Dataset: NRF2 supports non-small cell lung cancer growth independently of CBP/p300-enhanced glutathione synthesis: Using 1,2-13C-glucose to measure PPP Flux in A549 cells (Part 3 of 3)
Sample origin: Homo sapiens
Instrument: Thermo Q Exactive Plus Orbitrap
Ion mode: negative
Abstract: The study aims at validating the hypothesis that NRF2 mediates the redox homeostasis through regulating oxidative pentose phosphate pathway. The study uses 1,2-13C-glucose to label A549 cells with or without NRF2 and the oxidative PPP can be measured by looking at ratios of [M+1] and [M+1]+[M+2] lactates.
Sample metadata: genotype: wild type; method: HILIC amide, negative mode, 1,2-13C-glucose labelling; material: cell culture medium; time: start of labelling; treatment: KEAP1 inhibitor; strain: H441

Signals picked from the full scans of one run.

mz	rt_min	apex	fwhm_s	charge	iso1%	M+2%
61.019	6.37	1.9e5	4	-	-	-
125.899	6.37	2.0e5	2	-	-	-
511.424	6.37	7.9e4	1	-	-	-
279.997	6.38	9.4e4	12	-	-	-
377.731	6.38	7.4e4	4	-	-	-
60.019	6.38	2.3e5	1	-	-	-
155.063	6.38	1.0e5	8	-	-	-
76.969	6.38	8.8e4	1	-	-	-
346.260	6.38	7.4e4	2	-	-	-
116.933	6.39	4.2e5	3	-	-	-
217.011	6.40	1.4e5	10	-	-	-
116.968	6.40	7.7e4	8	-	-	-
125.899	6.40	2.3e5	2	-	-	-
76.969	6.40	1.3e5	1	-	-	-
142.016	6.42	1.5e5	2	-	-	-
365.556	6.42	1.0e5	2	-	-	-
125.899	6.43	2.0e5	2	-	-	-
76.969	6.44	1.3e5	4	-	-	-
125.899	6.45	1.7e5	2	-	-	-
94.979	6.45	1.2e6	6	-	-	-
117.928	6.46	1.1e6	16	-	-	-
164.512	6.46	7.4e4	4	-	-	-
243.368	6.46	7.4e4	13	-	-	-
116.923	6.47	7.5e4	8	-	-	-
116.933	6.48	3.9e5	3	-	-	-
154.938	6.48	1.1e5	3	-	-	-
155.005	6.49	2.5e5	1	-	-	-
116.933	6.50	3.9e5	3	-	-	-
115.039	6.51	4.7e5	11	-	-	-
155.064	6.51	8.1e4	4	-	-	-
154.996	6.53	8.1e4	5	-	-	-
125.899	6.53	2.4e5	5	-	-	-
115.003	6.54	2.5e5	154	-	-	-
94.979	6.54	1.3e6	8	-	-	-
123.901	6.54	5.5e5	6	-	-	-
146.965	6.54	4.2e5	20	-	-	-
154.939	6.54	9.9e4	4	-	-	-
76.969	6.55	1.1e5	5	-	-	-
125.899	6.56	2.0e5	3	-	-	-
116.933	6.56	4.1e5	2	-	-	-
